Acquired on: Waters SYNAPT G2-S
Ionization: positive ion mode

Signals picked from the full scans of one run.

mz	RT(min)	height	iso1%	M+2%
876.296	5.47	1.6e2	-	-
332.852	5.47	1.5e2	-	-
101.108	5.47	1.3e2	-	-
1022.348	5.51	4.3e2	-	-
389.251	5.51	1.5e2	-	-
320.294	5.56	3.4e2	-	-
368.426	5.56	3.0e2	-	-
403.413	5.56	2.7e2	-	-
332.767	5.56	2.3e2	-	-
545.329	5.56	2.1e2	-	-
617.064	5.56	1.7e2	-	-
346.345	5.59	4.3e2	-	-
225.200	5.59	2.4e2	-	-
113.099	5.63	3.7e2	-	-
332.865	5.63	2.7e2	-	-
346.349	5.63	2.7e2	-	-
503.114	5.63	2.5e2	-	-
476.311	5.63	2.3e2	-	-
505.340	5.63	2.0e2	-	-
243.212	5.63	1.6e2	-	-
472.459	5.66	2.5e2	-	-
133.056	5.66	2.4e2	-	-
332.596	5.66	2.2e2	-	-
608.394	5.66	2.0e2	-	-
948.325	5.69	4.0e2	-	-
947.307	5.69	3.3e2	-	-
1058.328	5.69	3.1e2	-	-
389.255	5.69	2.4e2	-	-
273.161	5.69	2.4e2	-	-
363.308	5.69	1.9e2	-	-
537.177	5.72	4.1e2	-	-
286.307	5.72	3.9e2	-	-
331.209	5.72	3.7e2	-	-
332.980	5.72	3.4e2	-	-
874.393	5.72	2.8e2	-	-
712.232	5.72	2.0e2	-	-
165.095	5.72	1.9e2	-	-
502.380	5.72	1.6e2	-	-
128.110	5.78	3.8e2	-	-
259.277	5.78	3.0e2	-	-
139.907	5.78	2.2e2	-	-
389.399	5.81	3.0e2	-	-
332.929	5.81	2.5e2	-	-
349.331	5.81	2.3e2	-	-
440.214	5.81	1.8e2	-	-
256.260	5.81	1.6e2	-	-
262.978	5.84	2.9e2	-	-
590.438	5.84	2.5e2	-	-
772.263	5.84	2.2e2	-	-
511.285	5.84	1.6e2	-	-
73.076	5.84	1.3e2	-	-
197.123	5.88	3.6e2	-	-
199.186	5.88	3.3e2	-	-
1058.344	5.88	2.9e2	-	-
753.257	5.91	4.4e2	-	-
731.161	5.91	2.4e2	-	-
1132.355	5.91	2.3e2	-	-
268.261	5.91	2.1e2	-	-
362.310	5.94	3.7e2	-	-
710.214	5.94	3.2e2	-	-
133.079	5.94	3.0e2	-	-
694.200	5.94	2.2e2	-	-
270.275	5.94	2.1e2	-	-
374.340	5.94	1.9e2	-	-
332.295	6.00	2.5e2	-	-
1059.342	6.00	2.3e2	-	-
332.889	6.03	3.9e2	-	-
947.317	6.03	3.6e2	-	-
332.999	6.03	2.4e2	-	-
689.220	6.03	2.2e2	-	-
211.137	6.03	2.2e2	-	-
246.224	6.03	2.1e2	-	-
448.310	6.03	2.0e2	-	-
980.330	6.06	2.7e2	-	-
157.126	6.06	1.7e2	-	-
1023.331	6.06	1.3e2	-	-
394.441	6.09	2.6e2	-	-
103.948	6.09	2.5e2	-	-
388.255	6.09	2.3e2	-	-
228.262	6.09	1.9e2	-	-
58.057	6.09	1.6e2	-	-
162.002	6.13	3.0e2	-	-
332.974	6.13	2.3e2	-	-
721.524	6.13	2.0e2	-	-
320.291	6.16	4.5e2	-	-
195.115	6.16	2.8e2	-	-
327.380	6.21	4.3e2	-	-
564.370	6.21	3.2e2	-	-
875.297	6.21	3.2e2	-	-
124.957	6.21	2.6e2	-	-
530.535	6.21	2.1e2	-	-
122.972	6.21	1.9e2	-	-
120.974	6.28	4.3e2	-	-
327.201	6.28	3.9e2	-	-
319.246	6.28	3.9e2	-	-
341.017	6.28	3.5e2	-	-
688.212	6.28	3.2e2	-	-
374.380	6.28	2.8e2	-	-
722.527	6.28	2.5e2	-	-
169.126	6.28	2.0e2	-	-
